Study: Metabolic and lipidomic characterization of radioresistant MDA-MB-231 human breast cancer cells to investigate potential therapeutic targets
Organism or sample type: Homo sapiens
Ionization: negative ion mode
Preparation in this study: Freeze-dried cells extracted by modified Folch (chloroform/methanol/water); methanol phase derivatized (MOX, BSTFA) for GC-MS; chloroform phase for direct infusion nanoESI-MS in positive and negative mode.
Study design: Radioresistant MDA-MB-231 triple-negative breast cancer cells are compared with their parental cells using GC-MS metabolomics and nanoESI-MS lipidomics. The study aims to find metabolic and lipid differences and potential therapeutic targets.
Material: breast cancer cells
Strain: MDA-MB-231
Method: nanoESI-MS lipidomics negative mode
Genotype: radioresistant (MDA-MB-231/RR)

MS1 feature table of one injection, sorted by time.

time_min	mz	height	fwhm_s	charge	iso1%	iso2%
0.76	771.7	2.8e3	3	-	-	-
0.76	608.6	6.5e3	5	-	-	-
0.76	538.2	5.8e3	22	-	-	-
0.76	538.6	4.9e3	4	-	-	-
0.76	613.0	4.8e3	7	-	-	-
0.76	809.0	4.5e3	1	-	-	-
0.76	775.5	3.8e3	6	-	-	-
0.76	751.5	3.0e3	6	-	-	-
0.76	598.8	2.8e3	2	-	-	-
0.76	761.4	6.2e3	3	-	-	-
0.76	606.4	5.6e3	3	-	-	-
0.76	722.5	4.9e3	5	-	-	-
0.76	509.1	4.5e3	7	-	-	-
0.76	578.9	3.9e3	6	-	-	-
0.76	804.3	3.0e3	5	-	-	-
0.76	1086.2	2.8e3	3	-	-	-
0.76	1085.9	2.7e3	5	-	-	-
0.76	607.0	6.1e3	16	-	-	-
0.76	808.8	5.8e3	16	1	80	-
0.76	631.0	3.8e3	7	-	-	-
0.76	577.4	3.7e3	3	-	-	-
0.76	624.1	3.2e3	7	1	63	-
0.76	1036.8	2.8e3	2	-	-	-
0.76	539.1	5.7e3	1	-	-	-
0.76	582.1	5.0e3	2	-	-	-
0.76	861.9	2.7e3	2	-	-	-
0.77	758.1	5.4e3	8	-	-	-
0.77	1062.5	3.7e3	2	-	-	-
0.77	1089.2	3.6e3	2	-	-	-
0.77	766.8	3.3e3	2	-	-	-
0.77	1089.5	2.8e3	8	-	-	-
0.77	511.1	4.9e3	10	1	49	-
0.77	597.2	4.2e3	12	-	-	-
0.77	594.8	3.7e3	1	-	-	-
0.77	864.6	3.6e3	8	-	-	-
0.77	837.5	2.8e3	7	-	-	-
0.77	592.1	5.9e3	5	-	-	-
0.77	806.9	5.2e3	6	-	-	-
0.77	597.2	4.8e3	10	-	-	-
0.77	539.5	3.8e3	2	-	-	-
0.77	638.0	3.2e3	8	-	-	-
0.77	819.0	3.2e3	1	-	-	-
0.77	609.3	5.6e3	3	-	-	-
0.77	550.1	4.8e3	6	-	-	-
0.77	1039.6	3.0e3	2	-	-	-
0.77	693.6	2.9e3	5	-	-	-
0.77	835.4	5.3e3	2	-	-	-
0.77	588.1	5.0e3	2	-	-	-
0.77	748.4	4.8e3	3	-	-	-
0.77	598.1	4.4e3	9	-	-	-
0.77	834.2	3.9e3	1	-	-	-
0.77	633.3	2.8e3	2	-	-	-
0.78	759.6	5.9e3	3	-	-	-
0.78	587.5	5.1e3	3	-	-	-
0.78	550.0	4.6e3	1	-	-	-
0.78	863.6	4.6e3	6	-	-	-
0.78	538.4	3.7e3	1	-	-	-
0.78	820.4	3.4e3	6	-	-	-
0.78	553.2	3.0e3	16	-	-	-
0.78	548.2	2.9e3	4	-	-	-
0.78	719.5	4.8e3	3	1	62	-
0.78	766.6	4.4e3	6	-	-	-
0.78	589.0	3.6e3	18	-	-	-
0.78	750.7	3.6e3	1	-	-	-
0.78	569.1	3.4e3	5	-	-	-
0.78	549.1	3.1e3	8	-	-	-
0.78	764.5	3.1e3	9	-	-	-
0.78	792.4	3.0e3	4	1	76	-
0.78	862.5	2.9e3	5	-	-	-
0.78	1036.5	2.7e3	4	-	-	-
0.78	611.1	6.6e3	7	-	-	-
0.78	561.3	6.6e3	7	-	-	-
0.78	539.0	6.5e3	5	-	-	-
0.78	640.1	4.2e3	3	-	-	-
0.78	556.6	4.1e3	3	-	-	-
0.78	626.2	4.0e3	11	1	51	-
0.78	1038.5	3.9e3	7	-	-	-
0.78	580.8	3.3e3	3	-	-	-
0.79	721.6	4.0e3	5	-	-	-
0.79	833.6	3.7e3	6	-	-	-
0.79	832.4	3.6e3	2	-	-	-
0.79	590.5	3.3e3	1	-	-	-
0.79	845.4	3.3e3	6	-	-	-
0.79	836.7	2.9e3	2	-	-	-
0.79	1088.5	2.8e3	3	-	-	-
0.79	883.7	2.8e3	5	-	-	-
0.79	1012.6	2.8e3	3	-	-	-
0.79	718.6	6.8e3	7	-	-	-
0.79	1041.7	3.3e3	4	-	-	-
0.79	776.8	3.2e3	1	-	-	-
0.79	632.6	3.0e3	3	-	-	-
0.79	558.3	4.6e3	6	-	-	-
0.79	551.2	4.1e3	7	-	-	-
0.79	722.6	4.0e3	4	-	-	-
0.79	888.6	3.9e3	6	-	-	-
0.79	604.9	2.9e3	9	-	-	-
0.79	1068.5	2.8e3	1	1	94	-
0.79	582.5	6.4e3	10	-	-	-
0.79	1066.2	4.1e3	7	-	-	-
0.79	1088.2	3.1e3	9	-	-	-
0.79	791.2	3.0e3	6	-	-	-
0.79	612.8	5.9e3	7	-	-	-
0.79	613.2	5.4e3	3	-	-	-
0.79	1065.6	4.5e3	7	-	-	-
0.79	783.5	3.5e3	6	-	-	-
0.79	1062.6	3.3e3	11	-	-	-
0.79	555.1	3.0e3	4	-	-	-
0.79	540.4	2.8e3	2	-	-	-
0.80	887.6	6.9e3	7	-	-	-
0.80	809.1	5.8e3	3	-	-	-
0.80	614.1	5.7e3	7	-	-	-
0.80	836.5	4.2e3	4	-	-	-
0.80	776.5	3.6e3	7	-	-	-
0.80	656.0	3.5e3	2	-	-	-
0.80	866.4	3.3e3	5	-	-	-
0.80	1056.2	3.0e3	1	1	74	-
0.80	580.1	5.8e3	7	-	-	-
0.80	819.5	5.3e3	5	1	33	-
0.80	642.0	4.1e3	14	-	-	-
0.80	630.1	3.8e3	11	-	-	-
0.80	640.3	3.5e3	4	-	-	-
0.80	617.4	3.4e3	5	-	-	-
0.80	576.6	3.1e3	6	-	-	-
0.80	595.8	6.8e3	2	1	47	-
0.80	595.4	6.1e3	3	-	-	-
0.80	818.4	5.8e3	3	-	-	-
0.80	587.9	5.1e3	12	-	-	-
0.80	626.2	4.6e3	5	-	-	-
0.80	614.3	4.5e3	1	-	-	-
0.80	579.7	3.2e3	1	-	-	-
0.80	1063.6	2.9e3	2	-	-	-
0.80	629.9	2.8e3	2	-	-	-
0.80	1029.6	2.8e3	9	-	-	-
0.80	590.1	6.4e3	7	-	-	-
0.80	808.2	5.7e3	1	-	-	-
0.80	590.1	4.7e3	5	-	-	-
0.80	511.4	3.9e3	1	-	-	-
0.80	618.0	3.7e3	8	-	-	-
0.80	762.1	3.7e3	5	1	52	-
0.80	550.5	3.1e3	4	-	-	-
0.80	913.6	2.7e3	8	-	-	-
0.80	589.2	4.7e3	5	-	-	-
0.80	590.4	4.3e3	2	-	-	-
0.80	1061.8	3.3e3	3	-	-	-
0.80	773.5	3.3e3	4	-	-	-
0.80	774.6	3.2e3	5	-	-	-
0.80	636.1	2.9e3	2	-	-	-
0.80	623.9	2.8e3	13	-	-	-
0.80	1065.1	2.7e3	1	-	-	-
0.81	790.0	5.1e3	3	-	-	-
0.81	580.2	4.9e3	5	-	-	-
0.81	784.6	3.7e3	1	-	-	-
0.81	1041.6	3.3e3	3	-	-	-
0.81	844.4	3.3e3	6	-	-	-
0.81	642.3	3.2e3	2	-	-	-
0.81	570.3	2.9e3	1	-	-	-
0.81	716.6	2.9e3	10	1	56	-
0.81	508.2	2.8e3	3	-	-	-
0.81	748.6	6.0e3	4	-	-	-
0.81	1086.8	3.6e3	2	-	-	-
0.81	831.6	3.5e3	5	-	-	-
0.81	818.0	3.1e3	1	-	-	-
0.81	533.4	3.0e3	4	-	-	-
0.81	1060.2	3.0e3	10	-	-	-
0.81	577.2	3.9e3	10	-	-	-
0.81	599.6	3.7e3	10	-	-	-
0.81	552.4	3.3e3	1	-	-	-
0.81	612.2	6.7e3	8	-	-	-
0.81	627.7	2.8e3	2	-	-	-
0.81	1064.7	2.7e3	1	-	-	-
0.82	831.5	3.8e3	8	1	81	-
0.82	549.1	2.9e3	2	-	-	-
0.82	549.6	2.7e3	1	-	-	-
0.82	615.6	5.4e3	2	-	-	-
0.82	718.8	5.1e3	2	-	-	-
0.82	750.5	4.3e3	4	-	-	-
0.82	557.2	4.2e3	5	-	-	-
0.82	749.6	4.0e3	6	-	-	-
0.82	1062.9	3.9e3	3	-	-	-
0.82	833.2	3.4e3	12	-	-	-
0.82	816.2	3.3e3	3	-	-	-
0.82	744.7	2.9e3	2	-	-	-
0.82	592.2	5.9e3	7	-	-	-
0.82	607.7	5.8e3	4	-	-	-
0.82	836.4	3.2e3	2	-	-	-
0.82	746.5	2.9e3	7	-	-	-
0.82	822.5	2.7e3	1	-	-	-
0.82	609.9	6.6e3	6	-	-	-
0.82	886.4	5.8e3	3	-	-	-
0.82	834.4	4.6e3	6	-	-	-
0.82	762.3	4.2e3	9	-	-	-
0.82	784.1	4.2e3	7	-	-	-
0.82	888.6	3.9e3	4	-	-	-
0.82	722.5	3.7e3	3	-	-	-
0.82	1063.0	3.5e3	12	-	-	-
0.82	1070.7	3.3e3	8	-	-	-
0.82	1012.4	2.8e3	7	-	-	-
0.82	617.0	4.5e3	5	-	-	-
0.82	783.6	4.0e3	10	-	-	-
0.82	1040.7	3.6e3	9	-	-	-
